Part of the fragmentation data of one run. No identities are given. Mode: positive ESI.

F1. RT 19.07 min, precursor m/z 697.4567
(679.450, 6);
(639.561, 7);
(639.447, 11);
(638.436, 21);
(637.442, 34);
(621.428, 13);
(620.448, 32);
(619.433, 100);
(351.780, 7);
(345.229, 7);
(335.216, 33);
(334.204, 8);
(333.202, 10);
(319.223, 9);
(317.212, 53);
(316.203, 15);
(315.191, 19);
(314.200, 7);
(304.232, 9);
(303.334, 8);
(303.228, 18);
(301.214, 16);
(299.197, 18);
(289.218, 19);
(285.218, 51);
(275.195, 12);
(271.203, 36);
(269.190, 11);
(267.203, 10);
(257.187, 10);
(253.181, 11);
(215.144, 10);
(213.118, 8);
(187.152, 6);
(133.100, 34);
(125.120, 8)

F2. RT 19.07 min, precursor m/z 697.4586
(680.454, 9);
(679.535, 9);
(679.456, 13);
(638.449, 20);
(637.442, 38);
(621.430, 9);
(620.432, 63);
(619.430, 100);
(601.449, 9);
(336.233, 8);
(335.222, 45);
(333.205, 15);
(319.218, 7);
(318.208, 23);
(317.209, 51);
(315.196, 22);
(303.226, 38);
(301.214, 12);
(300.195, 6);
(299.197, 15);
(297.180, 7);
(289.216, 12);
(287.199, 7);
(286.222, 9);
(285.222, 48);
(283.191, 8);
(276.209, 8);
(275.199, 24);
(271.211, 23);
(257.188, 24);
(253.197, 8);
(197.138, 7);
(171.125, 6);
(161.146, 7);
(145.101, 7);
(133.101, 21)

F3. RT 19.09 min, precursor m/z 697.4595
(680.451, 6);
(679.560, 3);
(679.444, 7);
(639.442, 6);
(638.451, 15);
(637.441, 32);
(621.439, 9);
(620.623, 4);
(620.440, 47);
(619.431, 100);
(602.429, 4);
(336.227, 10);
(335.221, 28);
(333.216, 4);
(318.214, 11);
(317.211, 52);
(316.194, 4);
(315.198, 8);
(303.235, 17);
(301.214, 8);
(299.203, 14);
(289.216, 10);
(286.225, 8);
(285.217, 35);
(276.207, 4);
(275.199, 22);
(272.213, 6);
(271.205, 30);
(267.212, 6);
(257.187, 11);
(253.188, 3);
(235.121, 3);
(229.120, 4);
(187.147, 6);
(145.100, 4);
(133.100, 14)

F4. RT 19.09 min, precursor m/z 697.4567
(680.445, 4);
(679.461, 11);
(639.483, 4);
(638.519, 9);
(638.454, 16);
(637.449, 30);
(621.441, 9);
(620.438, 44);
(619.434, 100);
(601.423, 4);
(336.225, 5);
(335.222, 30);
(333.201, 3);
(318.214, 9);
(317.211, 47);
(315.193, 3);
(304.241, 4);
(303.229, 14);
(302.220, 3);
(301.213, 8);
(300.200, 4);
(299.197, 14);
(289.216, 8);
(286.225, 11);
(285.219, 33);
(276.203, 5);
(275.203, 14);
(272.208, 4);
(271.206, 24);
(257.189, 12);
(253.192, 4);
(201.127, 3);
(187.147, 3);
(161.103, 3);
(147.085, 4);
(133.101, 19)

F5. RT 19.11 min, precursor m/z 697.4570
(680.451, 4);
(679.449, 9);
(639.442, 3);
(638.445, 13);
(637.438, 24);
(621.439, 7);
(620.433, 37);
(619.434, 100);
(601.451, 3);
(601.410, 3);
(336.224, 4);
(335.220, 20);
(318.220, 8);
(317.210, 56);
(315.193, 2);
(304.233, 6);
(303.231, 16);
(301.217, 6);
(300.205, 4);
(299.202, 11);
(289.213, 6);
(286.226, 7);
(285.220, 38);
(275.197, 17);
(272.211, 5);
(271.202, 21);
(267.212, 3);
(258.194, 3);
(257.187, 12);
(253.192, 3);
(215.148, 2);
(188.148, 2);
(187.152, 3);
(161.098, 2);
(147.082, 2);
(133.102, 15)

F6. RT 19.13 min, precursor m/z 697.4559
(680.451, 5);
(679.457, 11);
(639.459, 2);
(638.443, 12);
(637.445, 29);
(621.453, 8);
(620.436, 42);
(619.433, 100);
(601.425, 2);
(336.231, 3);
(335.222, 17);
(318.213, 11);
(317.211, 49);
(304.233, 4);
(303.229, 12);
(301.212, 5);
(300.206, 2);
(299.200, 14);
(289.208, 6);
(286.227, 7);
(285.220, 35);
(276.202, 3);
(275.200, 14);
(272.212, 5);
(271.205, 19);
(267.209, 5);
(258.192, 2);
(257.191, 11);
(253.197, 2);
(231.137, 2);
(173.126, 2);
(161.095, 2);
(133.101, 12)

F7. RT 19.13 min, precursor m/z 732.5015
(698.510, 8);
(697.456, 10);
(680.502, 8);
(679.469, 17);
(639.471, 13);
(638.447, 32);
(637.446, 100);
(636.458, 6);
(621.406, 10);
(620.439, 24);
(619.514, 19);
(619.436, 39);
(618.497, 5);
(618.422, 5);
(336.228, 5);
(335.217, 17);
(333.243, 5);
(333.183, 5);
(319.226, 10);
(318.213, 6);
(317.207, 27);
(315.198, 7);
(304.264, 6);
(303.223, 11);
(301.207, 9);
(286.219, 6);
(285.230, 9);
(275.201, 8);
(271.207, 7);
(133.100, 9)

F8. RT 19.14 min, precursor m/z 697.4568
(680.454, 4);
(679.449, 14);
(639.441, 4);
(638.447, 15);
(637.448, 30);
(621.438, 8);
(620.435, 49);
(619.433, 100);
(601.423, 3);
(336.221, 4);
(335.220, 24);
(318.214, 13);
(317.210, 56);
(304.235, 5);
(303.229, 18);
(302.222, 2);
(301.217, 6);
(300.202, 3);
(299.202, 10);
(289.215, 5);
(286.225, 7);
(285.219, 35);
(276.201, 4);
(275.199, 15);
(272.209, 6);
(271.204, 24);
(267.209, 4);
(258.188, 2);
(257.190, 13);
(253.199, 3);
(231.139, 3);
(187.150, 3);
(173.129, 2);
(161.096, 3);
(134.104, 2);
(133.102, 15)

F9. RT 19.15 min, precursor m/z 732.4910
(698.448, 11);
(697.446, 12);
(680.475, 6);
(679.561, 6);
(679.446, 10);
(639.465, 16);
(638.459, 34);
(637.436, 100);
(621.438, 6);
(620.421, 17);
(619.522, 12);
(619.435, 58);
(397.210, 6);
(369.239, 6);
(336.263, 5);
(335.220, 17);
(319.223, 7);
(317.211, 27);
(315.197, 6);
(304.234, 6);
(303.229, 24);
(301.220, 5);
(286.294, 6);
(285.214, 11);
(277.722, 5);
(271.208, 16);
(245.201, 5);
(213.149, 7);
(133.111, 8);
(131.082, 5);
(119.084, 5)

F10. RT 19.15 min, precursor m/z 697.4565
(680.461, 4);
(679.449, 11);
(639.445, 3);
(638.451, 13);
(637.442, 26);
(621.440, 7);
(620.439, 36);
(619.433, 100);
(601.405, 4);
(336.223, 4);
(335.220, 15);
(318.213, 9);
(317.212, 48);
(304.232, 4);
(303.229, 13);
(301.264, 2);
(301.212, 5);
(300.201, 2);
(299.201, 11);
(289.216, 5);
(286.225, 8);
(285.222, 33);
(276.202, 2);
(275.203, 16);
(272.210, 4);
(271.207, 21);
(267.208, 4);
(258.191, 2);
(257.192, 11);
(253.198, 3);
(161.093, 2);
(147.117, 2);
(147.078, 3);
(145.102, 2);
(133.100, 15)

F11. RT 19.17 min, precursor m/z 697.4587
(680.464, 5);
(679.458, 11);
(639.447, 2);
(638.450, 13);
(637.445, 25);
(621.446, 5);
(620.438, 43);
(619.435, 100);
(601.419, 4);
(336.225, 6);
(335.221, 15);
(318.216, 10);
(317.210, 44);
(304.233, 5);
(303.230, 17);
(301.212, 4);
(299.202, 9);
(289.214, 4);
(286.222, 7);
(285.220, 34);
(276.202, 2);
(275.199, 12);
(272.206, 4);
(271.206, 22);
(267.209, 3);
(257.189, 13);
(253.190, 3);
(161.094, 2);
(147.118, 4);
(147.083, 2);
(133.102, 11);
(131.094, 2)

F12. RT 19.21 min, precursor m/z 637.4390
(637.446, 13);
(622.453, 6);
(621.454, 13);
(620.509, 18);
(620.429, 39);
(619.437, 100);
(602.434, 5);
(336.217, 7);
(335.226, 22);
(318.211, 14);
(317.206, 81);
(315.198, 8);
(303.233, 32);
(301.220, 13);
(299.201, 15);
(289.220, 10);
(286.232, 10);
(285.223, 63);
(281.185, 7);
(275.197, 20);
(272.213, 12);
(271.203, 42);
(267.209, 15);
(259.154, 5);
(258.191, 8);
(257.192, 30);
(253.197, 8);
(229.163, 6);
(213.116, 5);
(187.143, 9);
(177.120, 6);
(173.133, 14);
(153.126, 6);
(145.102, 9);
(133.100, 38);
(127.115, 8)

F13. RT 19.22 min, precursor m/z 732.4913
(698.456, 4);
(697.450, 9);
(681.473, 3);
(680.584, 4);
(680.439, 6);
(679.472, 8);
(639.545, 4);
(639.451, 10);
(638.449, 39);
(637.762, 3);
(637.447, 100);
(621.449, 12);
(620.438, 32);
(619.431, 74);
(602.429, 4);
(487.332, 4);
(365.266, 3);
(336.228, 6);
(335.221, 17);
(319.231, 4);
(318.205, 6);
(317.210, 32);
(315.196, 5);
(303.238, 11);
(301.265, 4);
(301.203, 8);
(299.204, 7);
(286.227, 4);
(285.224, 15);
(275.193, 5);
(271.288, 3);
(271.202, 4);
(257.217, 4);
(133.100, 10)

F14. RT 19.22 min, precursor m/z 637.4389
(621.519, 7);
(621.430, 8);
(620.440, 45);
(619.430, 100);
(601.422, 8);
(335.261, 8);
(335.218, 16);
(319.229, 10);
(318.211, 13);
(317.208, 71);
(304.230, 10);
(303.233, 23);
(301.261, 9);
(301.209, 13);
(300.200, 9);
(299.200, 24);
(289.215, 13);
(286.219, 13);
(285.218, 80);
(275.203, 22);
(273.216, 8);
(272.208, 13);
(271.205, 65);
(268.231, 8);
(267.213, 16);
(257.188, 30);
(253.191, 8);
(215.141, 8);
(201.130, 7);
(187.148, 12);
(173.130, 14);
(161.094, 7);
(159.116, 8);
(147.079, 9);
(133.100, 43);
(107.082, 7)

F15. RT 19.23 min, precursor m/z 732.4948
(699.482, 3);
(697.639, 3);
(697.563, 3);
(697.456, 9);
(680.507, 3);
(680.449, 6);
(679.455, 17);
(640.444, 3);
(639.447, 12);
(638.440, 41);
(637.447, 100);
(621.444, 10);
(620.437, 22);
(619.431, 57);
(603.422, 3);
(571.486, 3);
(336.258, 4);
(336.214, 3);
(335.224, 16);
(319.213, 3);
(318.209, 6);
(317.209, 28);
(303.229, 12);
(301.206, 3);
(300.208, 5);
(299.192, 8);
(289.204, 4);
(286.228, 4);
(285.227, 15);
(275.193, 6);
(271.213, 7);
(257.187, 3);
(187.152, 3);
(187.106, 3);
(175.193, 3);
(133.101, 8)

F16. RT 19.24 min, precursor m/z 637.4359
(621.439, 11);
(620.433, 54);
(619.432, 100);
(601.419, 14);
(335.225, 17);
(319.224, 8);
(318.203, 22);
(317.212, 81);
(315.188, 7);
(304.245, 6);
(303.230, 33);
(301.216, 20);
(299.197, 25);
(289.217, 14);
(286.231, 11);
(285.223, 56);
(276.198, 8);
(275.200, 27);
(272.207, 11);
(271.206, 41);
(267.211, 13);
(257.186, 34);
(253.198, 6);
(243.133, 7);
(213.128, 7);
(203.159, 7);
(201.152, 6);
(199.142, 6);
(197.128, 6);
(187.150, 6);
(175.116, 7);
(173.131, 12);
(173.094, 7);
(147.076, 7);
(133.102, 33);
(119.088, 8)

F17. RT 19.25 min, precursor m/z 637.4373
(621.532, 9);
(621.448, 18);
(620.436, 47);
(619.435, 100);
(337.217, 8);
(335.224, 17);
(318.213, 24);
(317.209, 65);
(304.241, 7);
(303.228, 42);
(301.213, 12);
(299.199, 31);
(289.220, 10);
(286.223, 18);
(285.218, 77);
(276.210, 8);
(275.200, 33);
(272.204, 7);
(271.207, 43);
(268.218, 9);
(267.204, 14);
(257.187, 15);
(253.199, 13);
(201.121, 9);
(197.129, 7);
(189.127, 10);
(187.185, 7);
(187.147, 11);
(185.136, 9);
(173.134, 16);
(161.090, 11);
(159.115, 9);
(145.100, 8);
(134.102, 7);
(133.102, 36);
(127.108, 10)

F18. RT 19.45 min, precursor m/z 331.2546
(291.253, 3);
(271.244, 6);
(227.220, 4);
(215.206, 4);
(201.208, 5);
(201.161, 8);
(189.166, 3);
(175.151, 10);
(173.129, 7);
(161.133, 9);
(161.056, 4);
(159.118, 9);
(149.131, 7);
(148.122, 4);
(147.117, 10);
(145.108, 11);
(137.143, 4);
(135.117, 6);
(134.106, 13);
(133.101, 100);
(131.087, 10);
(121.097, 14);
(119.086, 7);
(117.070, 7);
(109.099, 14);
(107.084, 13);
(105.070, 16);
(95.086, 21);
(93.068, 18);
(91.052, 10);
(83.092, 4);
(81.069, 23);
(71.082, 4);
(67.054, 6)

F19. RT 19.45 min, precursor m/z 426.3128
(333.279, 4);
(332.267, 27);
(331.370, 4);
(331.262, 100);
(272.245, 8);
(271.245, 31);
(243.218, 3);
(237.201, 3);
(236.195, 3);
(235.167, 4);
(229.191, 3);
(215.180, 8);
(209.151, 2);
(201.164, 12);
(189.166, 6);
(187.147, 9);
(177.158, 3);
(175.149, 4);
(173.155, 2);
(163.145, 3);
(161.137, 5);
(159.125, 6);
(149.131, 4);
(147.115, 10);
(145.106, 3);
(137.137, 3);
(135.120, 4);
(134.104, 6);
(133.101, 66);
(131.084, 4);
(123.118, 3);
(109.099, 4);
(107.087, 3);
(105.076, 3);
(95.085, 5);
(81.072, 4)

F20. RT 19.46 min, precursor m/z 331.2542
(331.259, 4);
(272.238, 4);
(271.244, 8);
(229.188, 2);
(216.178, 2);
(215.178, 6);
(201.163, 3);
(189.161, 4);
(187.148, 6);
(177.173, 3);
(175.147, 5);
(173.135, 5);
(163.147, 3);
(161.131, 5);
(159.119, 6);
(147.116, 11);
(145.101, 10);
(137.132, 2);
(135.116, 5);
(134.104, 11);
(133.100, 100);
(131.085, 6);
(121.100, 8);
(120.090, 2);
(119.088, 5);
(109.100, 9);
(108.087, 3);
(107.084, 15);
(105.070, 15);
(95.086, 22);
(93.069, 10);
(91.056, 12);
(83.084, 2);
(81.069, 16);
(79.053, 9);
(67.053, 5)

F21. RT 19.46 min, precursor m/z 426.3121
(333.270, 3);
(332.265, 26);
(331.262, 100);
(272.245, 6);
(271.241, 25);
(237.182, 2);
(236.176, 2);
(235.171, 6);
(229.199, 2);
(223.169, 2);
(215.174, 7);
(203.178, 2);
(201.161, 6);
(189.160, 4);
(187.146, 6);
(177.162, 5);
(175.149, 6);
(173.133, 3);
(163.148, 3);
(159.114, 5);
(149.132, 2);
(147.121, 3);
(145.102, 3);
(137.132, 5);
(135.114, 3);
(134.104, 5);
(133.101, 53);
(131.084, 2);
(119.085, 2);
(109.102, 4);
(107.086, 4);
(105.067, 6);
(95.085, 7);
(93.071, 3);
(91.053, 2);
(81.073, 8)

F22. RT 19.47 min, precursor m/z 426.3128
(333.271, 3);
(332.264, 23);
(331.262, 100);
(275.207, 3);
(272.245, 7);
(271.242, 28);
(243.208, 2);
(237.185, 2);
(235.172, 5);
(229.189, 3);
(215.177, 8);
(201.161, 8);
(189.160, 5);
(187.148, 5);
(177.164, 3);
(175.146, 3);
(173.128, 2);
(163.147, 4);
(161.131, 3);
(159.119, 4);
(149.133, 4);
(147.114, 6);
(145.102, 4);
(137.134, 3);
(134.103, 8);
(133.101, 58);
(131.087, 2);
(123.116, 2);
(121.102, 3);
(109.101, 3);
(107.086, 5);
(105.071, 2);
(95.084, 8);
(83.082, 2);
(81.071, 5)

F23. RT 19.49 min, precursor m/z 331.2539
(271.241, 8);
(215.180, 4);
(201.163, 6);
(187.145, 5);
(177.163, 2);
(175.147, 6);
(173.132, 5);
(161.132, 4);
(159.115, 9);
(149.131, 2);
(147.116, 9);
(145.101, 10);
(137.132, 3);
(135.116, 4);
(134.104, 8);
(133.101, 100);
(131.086, 5);
(121.101, 5);
(119.086, 8);
(109.101, 6);
(107.085, 10);
(105.069, 13);
(95.086, 19);
(93.070, 7);
(91.054, 6);
(83.084, 2);
(81.069, 20);
(79.054, 3);
(69.069, 3);
(67.053, 3)

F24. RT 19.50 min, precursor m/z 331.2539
(272.242, 2);
(271.240, 7);
(215.178, 5);
(201.162, 6);
(189.166, 3);
(187.148, 5);
(177.164, 2);
(175.150, 5);
(173.131, 5);
(163.146, 2);
(161.131, 6);
(159.116, 9);
(149.134, 2);
(147.118, 9);
(145.101, 10);
(137.131, 3);
(135.115, 4);
(134.104, 10);
(133.101, 100);
(131.086, 5);
(121.101, 6);
(119.085, 7);
(109.100, 7);
(107.085, 10);
(105.070, 13);
(95.085, 22);
(93.070, 9);
(91.053, 6);
(83.086, 3);
(81.069, 17);
(79.053, 3);
(67.054, 3)

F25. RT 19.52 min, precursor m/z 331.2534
(271.241, 7);
(215.179, 5);
(201.163, 5);
(189.163, 2);
(187.148, 6);
(177.161, 3);
(175.148, 6);
(173.131, 4);
(163.148, 2);
(161.132, 5);
(159.116, 8);
(149.134, 2);
(147.117, 10);
(145.101, 11);
(137.132, 3);
(135.115, 3);
(134.105, 9);
(133.101, 100);
(131.086, 5);
(121.101, 5);
(119.085, 7);
(109.100, 6);
(107.085, 9);
(105.069, 13);
(95.085, 18);
(93.070, 9);
(91.054, 6);
(83.085, 2);
(81.070, 18);
(79.053, 3);
(67.054, 3)

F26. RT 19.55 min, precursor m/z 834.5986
(427.321, 26);
(426.323, 70);
(408.312, 6);
(391.283, 10);
(332.269, 30);
(331.266, 100);
(193.133, 3)

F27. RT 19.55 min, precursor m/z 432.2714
(432.276, 100);
(372.256, 17);
(371.252, 68);
(210.145, 10);
(147.114, 11)

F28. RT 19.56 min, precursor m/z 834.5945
(431.305, 4);
(428.364, 4);
(427.494, 4);
(427.322, 21);
(426.322, 92);
(409.314, 5);
(393.268, 4);
(392.275, 5);
(391.285, 9);
(333.261, 4);
(332.262, 30);
(331.263, 100);
(305.184, 4);
(303.314, 4)

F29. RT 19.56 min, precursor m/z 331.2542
(271.242, 6);
(215.178, 5);
(201.164, 5);
(189.165, 3);
(187.149, 5);
(175.148, 6);
(173.133, 4);
(163.146, 3);
(161.132, 6);
(159.117, 8);
(149.134, 2);
(147.118, 10);
(145.101, 9);
(137.132, 3);
(135.117, 3);
(134.103, 9);
(133.101, 100);
(131.086, 4);
(121.101, 5);
(119.085, 8);
(109.101, 6);
(107.085, 9);
(105.070, 12);
(96.089, 2);
(95.085, 19);
(93.070, 11);
(91.054, 7);
(83.084, 3);
(81.070, 18);
(79.054, 3);
(67.052, 3)

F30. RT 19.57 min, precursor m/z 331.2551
(331.259, 3);
(271.241, 6);
(215.176, 5);
(201.164, 5);
(189.164, 2);
(187.150, 5);
(175.147, 5);
(173.130, 5);
(163.148, 2);
(161.136, 3);
(159.118, 7);
(147.116, 10);
(145.101, 10);
(137.130, 3);
(135.114, 3);
(134.105, 9);
(133.101, 100);
(131.086, 4);
(121.101, 6);
(119.085, 9);
(109.100, 6);
(107.086, 9);
(105.069, 14);
(95.086, 20);
(93.070, 8);
(91.054, 7);
(81.069, 16);
(79.053, 2);
(67.053, 3)

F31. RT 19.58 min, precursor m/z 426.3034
(332.266, 21);
(331.261, 100);
(272.245, 6);
(271.242, 24);
(243.212, 2);
(235.170, 3);
(229.193, 2);
(223.166, 2);
(215.179, 7);
(201.162, 7);
(189.164, 5);
(187.151, 5);
(175.147, 5);
(163.150, 3);
(161.132, 3);
(159.116, 4);
(149.130, 3);
(147.116, 5);
(145.102, 5);
(137.131, 3);
(134.104, 6);
(133.101, 50);
(131.086, 2);
(119.082, 3);
(109.102, 3);
(107.085, 4);
(105.071, 4);
(95.085, 6);
(81.069, 7)

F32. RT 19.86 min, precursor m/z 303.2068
(301.208, 9);
(229.183, 8);
(217.139, 5);
(214.167, 4);
(208.181, 4);
(195.143, 4);
(188.151, 5);
(187.157, 5);
(185.132, 4);
(173.135, 10);
(161.129, 7);
(159.115, 10);
(157.105, 6);
(152.106, 5);
(147.118, 9);
(145.098, 7);
(137.164, 6);
(135.136, 7);
(134.108, 15);
(133.101, 100);
(131.084, 9);
(123.116, 4);
(121.105, 11);
(119.085, 4);
(109.101, 12);
(107.083, 10);
(105.071, 25);
(96.090, 4);
(95.084, 19);
(93.068, 15);
(91.052, 14);
(81.071, 10);
(80.056, 4);
(69.070, 8);
(67.055, 6)

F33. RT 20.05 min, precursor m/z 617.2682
(617.266, 10);
(565.389, 5);
(547.379, 4);
(304.233, 5);
(303.238, 19);
(302.073, 16);
(301.072, 100);
(299.197, 7);
(286.041, 6);
(282.156, 7);
(281.189, 10);
(271.203, 9);
(263.161, 11);
(253.200, 5);
(243.220, 8);
(133.125, 7);
(133.104, 5);
(107.085, 4);
(105.071, 6)

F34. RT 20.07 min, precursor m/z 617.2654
(617.275, 5);
(583.447, 6);
(583.385, 4);
(547.374, 5);
(343.249, 4);
(304.231, 7);
(303.227, 21);
(303.083, 4);
(302.075, 18);
(301.245, 4);
(301.070, 100);
(299.206, 14);
(282.174, 8);
(281.173, 15);
(273.204, 4);
(264.172, 4);
(263.160, 12);
(243.203, 3);
(189.122, 3);
(187.144, 3);
(167.107, 4);
(165.098, 3);
(137.071, 4);
(133.101, 10)

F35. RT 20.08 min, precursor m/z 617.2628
(617.261, 11);
(566.389, 3);
(565.383, 3);
(525.342, 3);
(449.318, 3);
(375.327, 3);
(304.229, 5);
(303.231, 21);
(302.075, 22);
(301.205, 7);
(301.073, 100);
(299.208, 8);
(286.042, 3);
(282.178, 3);
(281.175, 20);
(271.206, 5);
(264.176, 4);
(263.162, 21);
(244.215, 3);
(243.255, 5);
(191.182, 3);
(177.131, 4);
(167.104, 4);
(161.128, 3);
(145.100, 3);
(133.101, 5)

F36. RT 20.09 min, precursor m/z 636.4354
(636.433, 8);
(619.438, 13);
(583.479, 7);
(542.390, 9);
(524.462, 6);
(524.364, 13);
(523.378, 13);
(505.373, 7);
(360.266, 12);
(359.257, 45);
(319.220, 8);
(318.217, 6);
(317.218, 23);
(315.203, 8);
(303.233, 25);
(301.214, 8);
(300.196, 9);
(299.200, 11);
(289.142, 7);
(288.210, 6);
(286.218, 8);
(285.219, 20);
(275.236, 6);
(271.202, 9);
(253.194, 7);
(239.164, 16);
(222.164, 10);
(221.154, 100);
(203.144, 16);
(202.191, 6);
(201.166, 10);
(190.166, 7);
(165.132, 11);
(163.110, 22);
(133.102, 22);
(97.068, 6)

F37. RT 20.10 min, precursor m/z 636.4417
(619.436, 7);
(601.530, 5);
(583.394, 13);
(566.459, 6);
(565.371, 6);
(542.380, 5);
(541.385, 7);
(524.376, 10);
(523.376, 25);
(522.362, 6);
(360.266, 6);
(359.253, 39);
(335.218, 9);
(319.217, 6);
(317.213, 14);
(315.184, 5);
(304.235, 11);
(303.225, 22);
(301.221, 9);
(299.203, 9);
(287.242, 5);
(285.221, 13);
(271.198, 11);
(239.165, 19);
(222.158, 14);
(221.155, 100);
(219.171, 7);
(203.149, 6);
(201.162, 17);
(165.131, 8);
(163.112, 41);
(161.124, 10);
(133.102, 29);
(111.080, 5);
(107.079, 5);
(96.903, 7)

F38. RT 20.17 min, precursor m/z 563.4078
(547.325, 5);
(505.418, 5);
(503.357, 5);
(469.326, 5);
(375.141, 5);
(303.233, 10);
(301.214, 10);
(285.229, 5);
(249.197, 6);
(209.191, 5);
(202.165, 14);
(201.163, 100);
(159.122, 6);
(145.102, 8);
(133.098, 9)

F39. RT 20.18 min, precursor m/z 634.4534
(619.425, 10);
(601.427, 5);
(599.414, 6);
(581.420, 15);
(565.401, 6);
(563.480, 5);
(563.403, 9);
(523.407, 6);
(448.140, 6);
(333.203, 5);
(331.161, 5);
(318.205, 5);
(317.219, 11);
(316.213, 5);
(315.196, 6);
(311.165, 6);
(304.227, 9);
(303.230, 22);
(301.219, 14);
(299.197, 6);
(287.184, 6);
(285.217, 11);
(283.199, 6);
(239.207, 5);
(239.166, 8);
(221.172, 11);
(219.240, 6);
(219.177, 6);
(202.167, 6);
(201.164, 100);
(199.149, 9);
(146.105, 5);
(133.104, 9);
(123.081, 5);
(107.085, 5);
(81.071, 5)

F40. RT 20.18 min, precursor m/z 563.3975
(469.318, 9);
(303.231, 5);
(301.216, 15);
(285.223, 10);
(211.145, 5);
(203.172, 10);
(202.206, 9);
(202.168, 24);
(201.162, 100);
(173.130, 8);
(165.089, 5);
(159.119, 9);
(145.100, 13);
(133.106, 11);
(121.108, 9);
(109.099, 5);
(93.071, 5)

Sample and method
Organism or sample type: Eremophila simulans
MS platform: micrOTOF-Q II
Study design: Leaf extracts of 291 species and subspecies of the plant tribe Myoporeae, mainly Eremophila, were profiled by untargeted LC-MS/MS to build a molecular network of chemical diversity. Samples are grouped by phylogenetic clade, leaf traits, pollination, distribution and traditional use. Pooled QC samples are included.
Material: leaf extract
Phylogenetic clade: h12
Setting: eremean
Data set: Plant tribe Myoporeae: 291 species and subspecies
